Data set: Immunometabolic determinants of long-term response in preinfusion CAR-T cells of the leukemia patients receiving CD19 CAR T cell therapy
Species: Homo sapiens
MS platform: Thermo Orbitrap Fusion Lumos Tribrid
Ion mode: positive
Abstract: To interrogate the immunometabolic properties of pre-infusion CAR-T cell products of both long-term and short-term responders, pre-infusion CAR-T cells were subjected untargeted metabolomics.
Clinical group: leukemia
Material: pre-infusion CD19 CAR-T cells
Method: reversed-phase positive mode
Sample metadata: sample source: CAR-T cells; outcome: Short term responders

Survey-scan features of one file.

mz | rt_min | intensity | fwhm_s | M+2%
371.0657 | 0.13 | 1.5e5 | 29 | -
137.1324 | 0.14 | 1.2e6 | 7 | -
127.0754 | 0.14 | 9.3e5 | 23 | -
113.0345 | 0.14 | 9.2e5 | 11 | -
130.0498 | 0.14 | 8.1e5 | 8 | -
138.0661 | 0.14 | 3.0e5 | 24 | -
211.1329 | 0.14 | 2.4e5 | 50 | -
138.9688 | 0.14 | 2.3e5 | 11 | -
144.1019 | 0.14 | 1.4e5 | 40 | -
129.0910 | 0.15 | 1.2e6 | 27 | -
139.0753 | 0.15 | 1.1e6 | 11 | -
171.1379 | 0.15 | 1.1e6 | 28 | -
125.0961 | 0.15 | 9.7e5 | 24 | -
141.0910 | 0.15 | 9.0e5 | 28 | -
111.0804 | 0.15 | 8.7e5 | 4 | -
125.0597 | 0.15 | 8.6e5 | 28 | -
149.0598 | 0.15 | 7.2e5 | 26 | -
123.1168 | 0.15 | 7.1e5 | 4 | -
139.0501 | 0.15 | 6.8e5 | 12 | -
111.0440 | 0.15 | 6.1e5 | 51 | -
127.0502 | 0.15 | 6.1e5 | 51 | -
143.0703 | 0.15 | 5.2e5 | 49 | -
151.0754 | 0.15 | 5.1e5 | 28 | -
163.1481 | 0.15 | 4.8e5 | 52 | -
165.1274 | 0.15 | 2.9e5 | 39 | -
136.0393 | 0.15 | 2.0e5 | 26 | -
114.0297 | 0.15 | 1.9e5 | 30 | -
165.0546 | 0.15 | 1.9e5 | 27 | -
131.0702 | 0.15 | 1.7e5 | 37 | -
145.0860 | 0.15 | 1.5e5 | 19 | -
157.1223 | 0.16 | 9.1e5 | 28 | -
155.0703 | 0.16 | 5.3e5 | 52 | -
165.0910 | 0.16 | 4.4e5 | 48 | -
169.0347 | 0.16 | 2.3e5 | 39 | -
128.0342 | 0.16 | 2.2e5 | 30 | -
149.0347 | 0.16 | 2.0e5 | 39 | -
178.0723 | 0.16 | 1.7e5 | 51 | -
143.9969 | 0.16 | 1.4e5 | 17 | -
118.9426 | 0.17 | 6.7e5 | 10 | -
375.0776 | 0.17 | 3.2e5 | 52 | -
136.9531 | 0.17 | 2.9e5 | 12 | -
201.0871 | 0.17 | 2.5e5 | 40 | -
150.0550 | 0.17 | 1.8e5 | 39 | -
199.1442 | 0.17 | 1.5e5 | 40 | -
169.1223 | 0.18 | 7.9e5 | 28 | -
164.0566 | 0.18 | 4.0e5 | 45 | -
183.0766 | 0.18 | 3.3e5 | 49 | -
357.0484 | 0.18 | 3.1e5 | 52 | -
133.1011 | 0.18 | 2.6e5 | 41 | -
102.0550 | 0.18 | 1.9e5 | 49 | -
140.0818 | 0.18 | 1.9e5 | 17 | -
151.0390 | 0.18 | 1.6e5 | 13 | -
164.0705 | 0.18 | 1.4e5 | 49 | -
153.0911 | 0.19 | 9.1e5 | 50 | -
131.0522 | 0.19 | 5.5e5 | 6 | -
137.0709 | 0.19 | 3.4e5 | 21 | -
122.0601 | 0.19 | 3.1e5 | 50 | -
136.0756 | 0.19 | 2.9e5 | 43 | -
415.0365 | 0.19 | 1.9e5 | 33 | -
163.1117 | 0.19 | 1.8e5 | 21 | -
177.1275 | 0.19 | 1.8e5 | 27 | -
110.0600 | 0.20 | 3.4e5 | 49 | -
151.0503 | 0.20 | 3.0e5 | 50 | -
224.0683 | 0.20 | 2.3e5 | 12 | -
137.1324 | 0.21 | 1.1e6 | 4 | -
167.1066 | 0.21 | 8.6e5 | 45 | -
111.0804 | 0.21 | 7.9e5 | 18 | -
104.0706 | 0.21 | 1.7e5 | 47 | -
149.0449 | 0.22 | 8.7e5 | 52 | -
169.0607 | 0.22 | 3.0e5 | 50 | -
112.0756 | 0.22 | 2.4e5 | 50 | -
171.0652 | 0.22 | 1.7e5 | 48 | -
197.0921 | 0.22 | 1.6e5 | 27 | -
160.0605 | 0.23 | 2.7e5 | 50 | -
187.0715 | 0.23 | 1.9e5 | 49 | -
129.0658 | 0.24 | 1.1e6 | 14 | -
171.0764 | 0.24 | 8.3e5 | 52 | -
115.0501 | 0.24 | 8.1e5 | 32 | -
129.1022 | 0.24 | 7.9e5 | 15 | -
115.0865 | 0.24 | 7.6e5 | 6 | -
111.0552 | 0.24 | 7.3e5 | 50 | -
125.0709 | 0.24 | 6.6e5 | 50 | -
167.0554 | 0.24 | 6.4e5 | 52 | -
144.0656 | 0.24 | 5.4e5 | 52 | -
141.0546 | 0.24 | 5.3e5 | 50 | -
113.0233 | 0.24 | 4.8e5 | 52 | -
128.0706 | 0.24 | 4.8e5 | 52 | -
157.0608 | 0.24 | 4.7e5 | 52 | -
112.0393 | 0.24 | 4.3e5 | 51 | -
159.0764 | 0.24 | 4.0e5 | 50 | -
268.1041 | 0.24 | 3.2e5 | 47 | -
165.0658 | 0.24 | 3.2e5 | 48 | -
121.0842 | 0.24 | 2.0e5 | 39 | -
162.0761 | 0.24 | 2.0e5 | 17 | -
186.0762 | 0.24 | 1.9e5 | 28 | -
371.1369 | 0.24 | 1.9e5 | 49 | -
114.0660 | 0.24 | 1.7e5 | 14 | -
117.0658 | 0.24 | 1.5e5 | 12 | -
114.0549 | 0.25 | 1.2e6 | 34 | -
130.0498 | 0.25 | 1.0e6 | 29 | -
